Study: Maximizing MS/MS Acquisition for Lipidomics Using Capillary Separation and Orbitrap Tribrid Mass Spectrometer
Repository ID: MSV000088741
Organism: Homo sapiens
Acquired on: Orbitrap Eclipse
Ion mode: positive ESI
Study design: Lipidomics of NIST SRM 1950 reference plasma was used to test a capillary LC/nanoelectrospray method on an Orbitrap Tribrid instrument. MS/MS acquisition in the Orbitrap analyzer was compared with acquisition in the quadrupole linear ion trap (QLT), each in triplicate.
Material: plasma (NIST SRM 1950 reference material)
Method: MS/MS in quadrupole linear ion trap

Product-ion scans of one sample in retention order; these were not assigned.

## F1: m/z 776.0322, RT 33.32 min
(80.910 12)
(184.103 65)
(186.145 16)
(286.060 12)
(387.083 30)
(403.771 13)
(428.677 29)
(429.952 17)
(470.863 13)
(471.857 33)
(513.919 85)
(518.982 14)
(528.950 13)
(546.353 13)
(566.879 25)
(568.983 26)
(581.902 12)
(595.008 17)
(599.122 15)
(654.679 100)
(694.346 15)
(719.073 39)

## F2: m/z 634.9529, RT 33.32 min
(252.177 8)
(253.196 5)
(264.254 69)
(265.257 100)
(266.311 31)
(282.300 15)
(283.304 18)
(356.716 21)
(372.683 5)
(384.756 46)
(399.855 5)
(400.736 6)
(426.884 36)
(441.763 13)
(468.864 41)
(482.889 6)
(483.806 16)
(510.930 35)
(525.864 21)
(553.063 31)
(584.981 5)
(616.650 10)

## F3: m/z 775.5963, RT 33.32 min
(146.937 47)
(184.095 87)
(184.962 18)
(186.124 3)
(221.119 4)
(225.189 4)
(238.979 4)
(300.155 4)
(314.330 46)
(315.307 80)
(426.798 4)
(427.253 3)
(468.751 3)
(510.989 12)
(514.885 4)
(542.899 6)
(570.569 43)
(578.909 5)
(592.594 100)
(651.608 7)
(716.579 54)
(775.605 58)

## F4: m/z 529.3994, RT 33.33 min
(59.980 2)
(86.995 2)
(104.076 68)
(105.067 13)
(109.073 3)
(127.078 3)
(184.124 100)
(185.106 22)
(215.046 3)
(258.193 3)
(347.422 5)
(369.277 18)
(369.695 2)
(384.385 2)
(386.412 2)
(426.100 2)
(474.435 2)
(480.133 2)
(484.195 2)
(495.344 3)
(512.415 20)
(512.998 2)

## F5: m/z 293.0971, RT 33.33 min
(56.972 12)
(59.035 12)
(69.024 5)
(71.050 8)
(81.061 4)
(101.136 74)
(105.130 4)
(108.968 5)
(121.121 5)
(123.047 100)
(148.986 27)
(163.028 4)
(193.107 5)
(196.810 6)
(197.161 8)
(217.173 5)
(233.132 6)
(236.887 4)
(237.221 7)
(247.238 4)
(251.167 4)
(275.122 11)

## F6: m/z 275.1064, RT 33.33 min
(54.969 7)
(56.909 14)
(71.046 7)
(78.989 6)
(81.017 13)
(83.073 12)
(85.067 6)
(95.061 17)
(104.995 100)
(107.041 10)
(109.073 15)
(111.111 19)
(121.061 9)
(123.120 22)
(135.074 13)
(149.006 11)
(161.048 8)
(174.954 8)
(197.090 51)
(200.989 19)
(215.122 12)
(257.001 30)

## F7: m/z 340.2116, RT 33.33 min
(56.966 100)
(66.966 20)
(69.092 29)
(71.079 35)
(83.000 26)
(85.040 21)
(96.103 21)
(100.001 64)
(109.016 30)
(111.142 27)
(147.013 20)
(164.990 48)
(182.169 28)
(193.092 41)
(209.168 27)
(210.095 44)
(213.130 64)
(227.079 39)
(249.113 42)
(267.256 23)
(284.128 21)
(323.303 25)

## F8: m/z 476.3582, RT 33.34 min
(72.999 12)
(90.977 11)
(117.106 7)
(148.981 70)
(159.060 3)
(166.998 42)
(221.063 84)
(224.991 100)
(226.850 7)
(227.172 6)
(228.968 4)
(239.059 96)
(281.065 20)
(282.980 4)
(285.077 5)
(295.162 72)
(299.017 95)
(313.056 13)
(339.380 6)
(355.085 14)
(369.087 76)
(381.308 24)

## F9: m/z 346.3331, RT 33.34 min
(56.962 60)
(66.975 38)
(68.912 65)
(71.090 49)
(74.038 46)
(81.000 30)
(83.096 53)
(85.092 54)
(86.922 39)
(93.017 45)
(95.056 76)
(97.118 74)
(99.031 84)
(102.126 100)
(110.984 39)
(121.094 36)
(134.866 46)
(163.042 38)
(272.259 35)
(318.029 50)
(328.318 35)
(329.115 30)

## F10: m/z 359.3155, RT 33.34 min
(54.965 7)
(57.022 7)
(69.048 3)
(71.065 5)
(72.943 4)
(80.946 6)
(82.963 4)
(91.039 5)
(95.069 7)
(97.053 5)
(99.064 100)
(100.062 40)
(109.036 3)
(111.050 3)
(143.050 3)
(177.102 5)
(226.195 4)
(269.177 5)
(270.171 14)
(340.943 6)
(341.304 5)
(341.651 4)

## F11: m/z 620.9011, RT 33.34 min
(236.220 17)
(252.267 9)
(254.180 2)
(264.225 100)
(282.302 13)
(300.256 3)
(340.319 4)
(386.731 2)
(401.763 2)
(413.837 2)
(429.725 5)
(456.748 5)
(471.730 3)
(499.055 3)
(513.882 6)
(527.873 3)
(540.918 10)
(574.634 2)
(580.823 2)
(586.649 3)
(604.490 7)
(604.836 9)

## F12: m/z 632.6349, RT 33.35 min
(264.209 81)
(265.269 100)
(266.246 34)
(282.290 12)
(283.277 19)
(284.332 5)
(337.242 8)
(356.694 4)
(369.281 3)
(384.943 8)
(399.973 5)
(426.806 13)
(440.838 3)
(441.754 4)
(468.806 14)
(482.806 4)
(483.669 3)
(483.983 3)
(510.899 9)
(525.773 6)
(553.076 13)
(616.704 10)

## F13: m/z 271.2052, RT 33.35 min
(54.929 22)
(56.938 41)
(68.989 23)
(70.982 25)
(81.075 25)
(83.001 19)
(88.044 35)
(95.071 45)
(97.122 18)
(99.073 17)
(109.139 30)
(121.081 20)
(123.086 22)
(130.009 21)
(142.028 51)
(145.130 19)
(147.009 33)
(154.995 35)
(187.177 18)
(211.172 17)
(228.894 100)
(253.092 27)

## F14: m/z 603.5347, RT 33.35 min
(66.999 11)
(69.052 9)
(71.058 11)
(81.035 24)
(82.962 17)
(85.078 11)
(93.095 6)
(95.035 50)
(97.127 21)
(109.029 31)
(111.124 8)
(123.132 18)
(134.956 7)
(149.075 9)
(252.252 100)
(253.229 70)
(263.192 20)
(265.199 17)
(339.215 5)
(427.763 6)
(428.758 8)
(512.964 6)

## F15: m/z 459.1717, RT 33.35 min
(72.935 17)
(90.950 18)
(123.085 19)
(149.034 59)
(150.045 35)
(159.033 83)
(167.028 51)
(168.090 34)
(221.069 37)
(222.208 38)
(225.061 79)
(226.013 67)
(226.930 16)
(239.088 52)
(240.106 52)
(281.964 15)
(296.185 22)
(298.944 44)
(299.327 13)
(299.742 23)
(300.103 47)
(383.273 100)

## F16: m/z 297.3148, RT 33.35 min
(56.971 26)
(69.084 14)
(71.076 10)
(72.988 22)
(81.029 17)
(85.111 6)
(90.975 21)
(93.047 14)
(97.085 8)
(109.065 9)
(121.035 7)
(123.109 8)
(133.090 8)
(134.992 5)
(139.165 6)
(225.044 28)
(225.995 22)
(227.032 100)
(229.063 12)
(279.261 7)
(280.842 8)
(282.977 15)

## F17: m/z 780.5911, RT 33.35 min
(70.971 2)
(81.056 1)
(86.072 21)
(95.013 2)
(123.151 1)
(125.052 1)
(146.979 45)
(184.120 84)
(239.180 1)
(264.244 2)
(441.171 1)
(465.216 3)
(478.359 1)
(524.317 1)
(575.556 32)
(597.138 6)
(597.555 100)
(656.637 2)
(721.541 56)
(722.203 2)
(780.599 42)

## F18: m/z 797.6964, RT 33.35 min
(104.048 1)
(125.050 2)
(184.046 100)
(185.075 15)
(252.252 1)
(253.269 1)
(264.258 12)
(265.318 19)
(265.794 1)
(266.281 10)
(283.329 2)
(605.655 1)
(617.683 3)
(618.654 1)
(635.588 1)
(738.577 1)
(797.685 12)

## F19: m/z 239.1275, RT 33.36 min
(44.910 35)
(55.008 10)
(56.901 40)
(66.987 10)
(69.060 12)
(70.980 11)
(73.041 41)
(80.948 14)
(89.030 27)
(91.047 78)
(95.104 24)
(105.050 38)
(109.086 16)
(119.037 16)
(121.017 12)
(123.103 25)
(133.059 15)
(137.056 12)
(160.939 10)
(163.055 10)
(197.043 10)
(221.043 100)

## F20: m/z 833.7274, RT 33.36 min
(70.981 1)
(86.098 14)
(87.080 1)
(97.101 1)
(104.069 1)
(125.031 3)
(147.040 17)
(184.094 76)
(185.051 24)
(186.128 11)
(186.940 2)
(341.350 1)
(525.097 1)
(552.041 2)
(628.560 7)
(649.545 10)
(650.088 1)
(650.628 100)
(651.483 1)
(651.911 1)
(774.608 52)
(775.186 2)

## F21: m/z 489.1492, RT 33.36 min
(90.991 11)
(95.054 13)
(104.928 100)
(119.024 25)
(120.000 12)
(123.007 76)
(133.141 10)
(149.051 11)
(197.013 9)
(321.216 9)
(328.238 11)
(377.123 37)
(393.213 17)
(400.838 37)
(402.866 18)
(411.239 84)
(418.911 29)
(419.259 10)
(429.228 8)
(433.311 22)
(443.210 8)
(471.430 14)

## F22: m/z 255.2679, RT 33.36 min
(54.961 53)
(56.919 100)
(69.061 67)
(70.980 33)
(83.071 48)
(85.039 19)
(95.084 33)
(97.086 44)
(107.069 18)
(109.125 29)
(114.097 24)
(123.090 17)
(135.007 24)
(141.920 17)
(143.100 30)
(157.066 34)
(171.060 27)
(173.085 31)
(195.129 39)
(199.105 65)
(213.050 22)
(237.005 25)

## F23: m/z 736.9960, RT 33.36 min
(183.931 24)
(185.941 18)
(197.205 19)
(385.142 11)
(396.864 10)
(427.004 15)
(441.065 10)
(468.796 39)
(483.728 15)
(510.941 34)
(525.948 23)
(526.449 12)
(538.029 50)
(552.906 39)
(556.178 17)
(592.655 11)
(609.049 12)
(619.761 22)
(620.113 16)
(622.074 14)
(658.895 100)
(718.879 14)

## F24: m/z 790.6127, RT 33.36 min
(87.110 1)
(104.085 1)
(124.969 1)
(147.056 1)
(184.021 62)
(185.092 13)
(186.118 9)
(187.191 1)
(188.003 1)
(314.349 100)
(315.091 2)
(608.554 3)
(632.682 1)
(732.584 11)
(773.328 2)
(774.282 18)

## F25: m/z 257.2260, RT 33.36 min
(55.004 22)
(57.007 100)
(69.029 61)
(71.024 30)
(84.915 22)
(89.078 20)
(95.025 29)
(105.081 22)
(108.075 43)
(109.108 32)
(111.036 23)
(120.946 21)
(135.983 22)
(141.047 20)
(142.068 21)
(147.042 29)
(159.001 29)
(161.150 30)
(173.030 27)
(183.146 48)
(200.964 22)
(210.952 19)

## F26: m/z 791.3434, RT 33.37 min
(71.083 1)
(86.114 4)
(104.094 2)
(125.029 2)
(146.922 6)
(184.072 100)
(264.281 7)
(314.340 14)
(427.187 4)
(569.356 3)
(571.342 3)
(609.555 2)
(628.765 2)
(651.674 5)
(652.167 1)
(668.358 2)
(668.789 50)
(669.293 3)
(733.639 6)
(775.455 12)

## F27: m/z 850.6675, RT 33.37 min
(86.041 10)
(146.967 5)
(184.062 9)
(628.655 3)
(646.716 2)
(668.723 100)
(792.238 1)
(792.697 73)

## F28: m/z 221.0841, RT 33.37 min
(56.963 6)
(69.015 4)
(73.030 16)
(80.909 3)
(90.975 30)
(92.034 3)
(93.098 18)
(95.112 7)
(97.031 6)
(107.053 3)
(109.035 4)
(111.058 3)
(121.095 7)
(133.014 3)
(135.042 5)
(139.076 6)
(149.033 100)
(167.052 4)
(177.028 6)
(180.987 6)
(205.004 3)
(208.914 4)

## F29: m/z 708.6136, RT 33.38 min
(68.989 28)
(80.959 35)
(95.110 21)
(101.980 35)
(147.089 25)
(184.087 86)
(184.990 36)
(202.057 23)
(409.344 100)
(411.272 91)
(435.324 47)
(437.367 74)
(463.105 23)
(463.468 68)
(465.295 56)
(495.473 21)
(519.549 77)
(521.518 69)
(547.351 31)
(551.296 26)
(575.571 76)
(607.495 46)

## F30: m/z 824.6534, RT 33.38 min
(86.084 8)
(104.039 2)
(125.057 4)
(146.960 2)
(162.964 1)
(184.035 100)
(185.008 10)
(186.065 1)
(266.169 1)
(267.289 1)
(279.054 1)
(297.215 1)
(306.043 4)
(463.511 2)
(510.310 1)
(640.959 1)
(642.680 18)
(645.625 3)
(757.891 1)
(766.274 1)
(766.682 10)

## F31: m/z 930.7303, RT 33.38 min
(146.986 3)
(184.039 100)
(283.887 4)
(284.797 3)
(305.916 3)
(310.068 3)
(315.337 3)
(329.004 2)
(334.330 3)
(393.300 2)
(534.193 2)
(575.442 3)
(632.460 2)
(644.708 3)
(658.479 3)
(670.463 3)
(726.689 3)
(747.590 2)
(817.668 3)
(828.733 2)
(871.674 9)
(894.959 3)

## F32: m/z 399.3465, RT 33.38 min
(57.015 74)
(71.026 26)
(83.070 33)
(84.903 30)
(88.081 57)
(102.138 29)
(111.046 29)
(123.086 20)
(129.111 31)
(165.080 22)
(197.145 19)
(199.011 26)
(220.978 23)
(239.108 38)
(249.070 77)
(267.078 100)
(277.147 67)
(295.070 43)
(356.364 17)
(356.822 70)
(358.714 62)
(372.724 98)

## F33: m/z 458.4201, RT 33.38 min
(74.016 8)
(88.111 19)
(123.071 7)
(127.044 100)
(133.080 11)
(139.090 8)
(153.068 20)
(181.137 30)
(185.110 26)
(198.987 44)
(203.088 33)
(209.195 7)
(247.194 7)
(308.315 89)
(309.259 8)
(311.211 7)
(312.119 6)
(356.803 11)
(357.880 7)
(358.934 10)
(420.663 8)
(441.278 10)

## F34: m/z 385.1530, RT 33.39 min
(73.036 31)
(74.060 13)
(90.945 22)
(149.065 28)
(150.989 15)
(167.016 24)
(168.988 14)
(221.148 18)
(223.083 38)
(225.062 53)
(225.982 31)
(227.071 100)
(229.120 13)
(238.985 16)
(241.130 46)
(296.990 25)
(298.288 12)
(299.024 20)
(300.993 38)
(331.192 17)
(358.847 19)
(369.214 13)

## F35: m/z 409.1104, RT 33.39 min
(56.953 27)
(69.042 23)
(70.990 15)
(95.071 16)
(97.108 20)
(101.106 15)
(108.985 13)
(111.049 16)
(121.020 12)
(123.102 31)
(177.218 18)
(210.961 18)
(213.058 13)
(229.023 100)
(231.084 16)
(270.760 21)
(271.084 42)
(295.309 12)
(297.133 16)
(352.848 17)
(356.901 18)
(391.227 17)

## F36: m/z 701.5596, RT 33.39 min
(85.935 3)
(89.082 3)
(91.039 2)
(133.134 2)
(149.046 3)
(177.018 4)
(184.030 100)
(185.132 12)
(221.167 4)
(226.771 3)
(227.256 4)
(228.935 2)
(241.065 2)
(299.112 2)
(300.992 3)
(337.346 2)
(339.306 3)
(355.162 2)
(370.998 3)
(439.475 2)
(497.380 2)
(578.660 2)

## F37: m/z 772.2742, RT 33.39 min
(146.937 31)
(184.072 31)
(185.082 6)
(221.119 4)
(226.086 4)
(239.040 6)
(240.126 4)
(300.079 4)
(314.351 58)
(315.341 100)
(383.706 5)
(425.807 4)
(467.794 5)
(482.922 4)
(509.952 12)
(513.843 4)
(541.856 5)
(570.614 23)
(592.539 49)
(651.632 5)
(714.976 7)
(716.554 32)

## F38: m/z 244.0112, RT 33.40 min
(54.970 75)
(56.967 5)
(72.971 26)
(81.041 3)
(83.062 100)
(84.956 4)
(94.963 4)
(97.103 4)
(107.094 3)
(112.021 4)
(114.132 8)
(129.918 7)
(141.956 4)
(157.829 5)
(159.969 19)
(162.065 4)
(169.953 5)
(180.136 4)
(188.004 8)
(198.140 5)
(216.067 7)
(226.131 11)

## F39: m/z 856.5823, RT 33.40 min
(86.018 8)
(104.049 3)
(124.967 1)
(147.056 3)
(184.082 100)
(185.134 22)
(186.064 2)
(478.997 1)
(502.592 1)
(504.159 1)
(511.337 2)
(539.074 1)
(568.405 2)
(569.486 1)
(632.762 3)
(651.602 3)
(673.162 2)
(673.556 40)
(673.988 5)
(715.858 1)
(797.524 22)
(798.626 2)

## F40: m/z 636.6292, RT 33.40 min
(95.089 16)
(184.064 19)
(282.295 14)
(337.357 76)
(339.283 100)
(386.994 11)
(400.958 12)
(412.775 12)
(427.680 13)
(428.675 33)
(429.150 11)
(443.481 11)
(470.864 25)
(485.980 18)
(511.893 12)
(512.942 34)
(527.811 20)
(538.949 17)
(554.991 22)
(601.597 72)
(618.630 86)
(636.626 51)

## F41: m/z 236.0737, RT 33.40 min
(44.950 3)
(55.939 11)
(56.975 39)
(57.991 11)
(58.952 3)
(76.970 14)
(95.008 41)
(104.015 18)
(105.058 9)
(121.033 4)
(123.052 4)
(132.996 6)
(135.021 3)
(140.954 40)
(171.162 7)
(176.146 3)
(179.211 9)
(180.120 38)
(194.249 5)
(208.171 3)
(218.112 5)
(219.084 100)

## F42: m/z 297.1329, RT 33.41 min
(54.906 24)
(56.997 23)
(69.003 16)
(70.985 5)
(73.061 22)
(83.023 7)
(90.981 26)
(93.008 10)
(94.984 6)
(97.108 12)
(110.931 7)
(121.080 6)
(132.943 5)
(225.077 35)
(226.057 15)
(226.988 100)
(229.007 23)
(279.185 9)
(280.956 12)
(281.269 5)
(282.808 10)
(283.176 7)

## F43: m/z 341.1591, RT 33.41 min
(54.935 15)
(56.905 14)
(67.030 3)
(69.062 3)
(71.056 11)
(73.022 59)
(75.056 2)
(81.056 11)
(82.992 4)
(85.082 8)
(91.044 56)
(97.096 7)
(99.007 100)
(109.142 4)
(111.123 4)
(123.106 3)
(137.094 5)
(269.195 5)
(285.130 6)
(323.122 4)
(324.936 19)
(325.367 6)

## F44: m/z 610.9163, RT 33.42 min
(73.025 8)
(166.970 8)
(220.840 8)
(239.095 18)
(240.067 9)
(285.144 10)
(298.740 13)
(299.212 19)
(313.216 9)
(339.295 10)
(355.045 72)
(356.137 100)
(384.783 13)
(415.201 8)
(426.754 13)
(441.888 9)
(468.886 18)
(510.950 23)
(514.705 12)
(542.771 10)
(543.100 8)
(575.505 10)

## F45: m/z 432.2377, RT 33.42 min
(57.060 34)
(68.892 9)
(70.989 70)
(85.096 35)
(86.039 7)
(98.983 100)
(109.125 16)
(111.124 10)
(119.126 87)
(120.120 49)
(123.119 31)
(135.079 36)
(136.029 28)
(146.989 7)
(149.012 42)
(167.079 10)
(193.080 9)
(209.159 21)
(211.021 10)
(293.314 9)
(377.104 9)
(415.512 12)

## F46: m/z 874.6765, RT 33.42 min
(81.109 5)
(82.930 5)
(95.121 6)
(111.123 5)
(151.061 14)
(175.069 8)
(184.029 100)
(263.142 4)
(265.264 15)
(293.352 6)
(296.887 5)
(314.244 24)
(347.311 4)
(359.027 4)
(369.024 4)
(369.434 9)
(377.345 10)
(417.410 4)
(464.416 4)
(623.730 4)
(691.601 7)
(815.635 18)

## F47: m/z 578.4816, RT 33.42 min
(66.983 14)
(68.957 17)
(71.047 24)
(80.993 26)
(84.026 18)
(85.108 17)
(95.010 31)
(97.117 20)
(102.091 15)
(111.032 15)
(121.131 14)
(123.097 22)
(202.071 15)
(266.804 18)
(267.245 33)
(270.917 44)
(283.007 32)
(306.786 14)
(307.268 100)
(531.356 71)
(531.743 14)
(561.494 21)

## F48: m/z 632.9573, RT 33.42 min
(250.311 19)
(252.256 15)
(253.242 10)
(262.324 94)
(263.273 67)
(264.265 100)
(264.919 11)
(265.289 82)
(280.324 14)
(281.120 9)
(282.311 12)
(381.853 10)
(424.867 8)
(465.707 18)
(466.825 10)
(481.040 11)
(482.016 8)
(507.915 12)
(508.817 9)
(549.912 18)
(613.443 9)
(613.751 8)

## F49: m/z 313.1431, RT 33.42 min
(54.991 39)
(55.897 12)
(56.954 45)
(69.023 22)
(71.104 39)
(91.001 42)
(92.097 30)
(95.077 14)
(97.038 19)
(111.000 12)
(121.121 58)
(139.122 100)
(149.089 54)
(149.961 18)
(151.014 13)
(159.080 18)
(185.169 41)
(187.073 11)
(203.097 92)
(224.980 12)
(226.061 27)
(227.004 12)

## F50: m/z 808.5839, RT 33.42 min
(86.057 7)
(124.946 2)
(146.969 7)
(184.079 100)
(185.074 3)
(603.555 5)
(625.605 18)
(749.517 9)

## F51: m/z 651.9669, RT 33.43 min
(264.229 20)
(265.302 11)
(371.898 6)
(383.755 25)
(384.169 10)
(398.743 17)
(399.812 12)
(425.767 35)
(426.330 5)
(440.676 7)
(440.988 6)
(467.826 71)
(482.753 18)
(483.183 8)
(509.351 6)
(509.924 76)
(514.729 7)
(524.868 38)
(552.059 100)
(556.766 6)
(583.996 34)
(633.625 15)

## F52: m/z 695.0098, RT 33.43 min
(120.966 10)
(358.862 7)
(386.753 27)
(400.661 15)
(428.669 28)
(429.684 8)
(442.762 26)
(443.665 12)
(470.828 55)
(485.125 12)
(485.776 16)
(512.911 75)
(527.993 66)
(528.739 8)
(554.671 12)
(554.993 100)
(555.466 8)
(559.989 19)
(586.890 23)
(587.201 14)
(632.975 11)
(636.903 16)

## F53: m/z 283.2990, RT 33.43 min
(54.959 11)
(56.975 3)
(69.046 1)
(97.108 1)
(142.047 100)

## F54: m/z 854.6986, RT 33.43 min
(81.009 1)
(86.067 10)
(125.043 4)
(146.927 5)
(184.080 100)
(185.065 14)
(185.994 4)
(356.897 1)
(511.445 1)
(592.409 2)
(651.679 3)
(666.985 1)
(673.573 26)
(736.706 1)
(739.696 1)
(796.620 1)
(797.283 2)
(797.601 10)
(810.622 2)

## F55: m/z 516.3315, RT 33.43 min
(57.043 5)
(85.023 8)
(88.038 4)
(94.929 3)
(102.102 100)
(107.140 3)
(118.125 2)
(119.075 30)
(120.895 2)
(133.120 4)
(135.097 5)
(155.093 5)
(261.326 3)
(327.182 19)
(350.259 4)
(355.244 32)
(355.738 6)
(387.460 3)
(403.285 7)
(415.356 4)
(460.316 3)
(481.582 3)

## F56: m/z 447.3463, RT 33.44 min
(71.011 26)
(85.104 20)
(91.046 23)
(98.995 13)
(100.076 10)
(119.020 8)
(132.983 13)
(142.144 6)
(148.902 100)
(149.890 38)
(167.018 17)
(167.895 7)
(171.164 7)
(195.231 6)
(199.094 13)
(240.809 5)
(359.688 13)
(360.699 5)
(361.130 9)
(361.879 46)
(392.463 8)
(413.043 7)

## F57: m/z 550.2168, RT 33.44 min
(221.090 5)
(222.034 7)
(223.007 7)
(225.991 9)
(227.030 6)
(239.161 6)
(240.050 9)
(240.990 6)
(241.977 6)
(298.054 6)
(299.943 6)
(300.950 4)
(355.675 4)
(356.679 39)
(372.133 5)
(383.906 4)
(384.815 100)
(426.826 65)
(441.065 6)
(468.889 36)
(497.281 12)
(510.923 12)

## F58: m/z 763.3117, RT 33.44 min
(86.113 4)
(184.033 100)
(185.077 36)
(185.833 2)
(186.187 15)
(187.135 3)
(286.198 13)
(286.750 1)
(421.259 1)
(504.394 1)
(507.188 1)
(535.833 1)
(580.606 2)
(639.392 1)
(639.767 1)
(746.234 5)

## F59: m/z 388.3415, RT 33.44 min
(56.949 15)
(71.098 23)
(72.957 12)
(74.040 9)
(90.989 14)
(101.103 35)
(111.062 73)
(129.015 100)
(146.941 62)
(223.066 11)
(225.192 8)
(226.201 8)
(226.929 13)
(228.119 19)
(241.109 15)
(242.132 9)
(282.237 7)
(285.114 7)
(298.139 6)
(299.204 6)
(355.331 7)
(370.148 15)

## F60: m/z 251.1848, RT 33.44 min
(56.923 62)
(58.933 78)
(59.940 33)
(89.001 12)
(98.906 19)
(101.009 32)
(120.025 14)
(126.067 14)
(149.070 21)
(150.047 18)
(151.038 13)
(161.126 13)
(177.120 14)
(179.216 11)
(192.064 19)
(193.070 19)
(195.905 33)
(209.188 29)
(210.167 11)
(224.059 27)
(234.083 54)
(235.069 100)

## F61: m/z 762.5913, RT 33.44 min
(86.116 4)
(124.986 1)
(184.065 100)
(185.104 25)
(186.063 10)

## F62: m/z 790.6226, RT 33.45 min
(86.115 5)
(124.962 2)
(184.070 100)
(185.086 21)
(186.097 11)
(585.518 1)
(607.428 2)
(731.542 5)

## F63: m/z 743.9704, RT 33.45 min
(184.177 42)
(184.992 9)
(399.756 22)
(400.854 9)
(413.087 17)
(428.798 9)
(454.822 42)
(469.778 31)
(483.792 15)
(496.840 66)
(498.950 10)
(511.090 12)
(511.897 63)
(514.690 9)
(525.934 19)
(538.986 100)
(578.913 11)
(619.896 13)
(620.455 15)
(620.899 93)
(701.964 11)
(743.980 60)
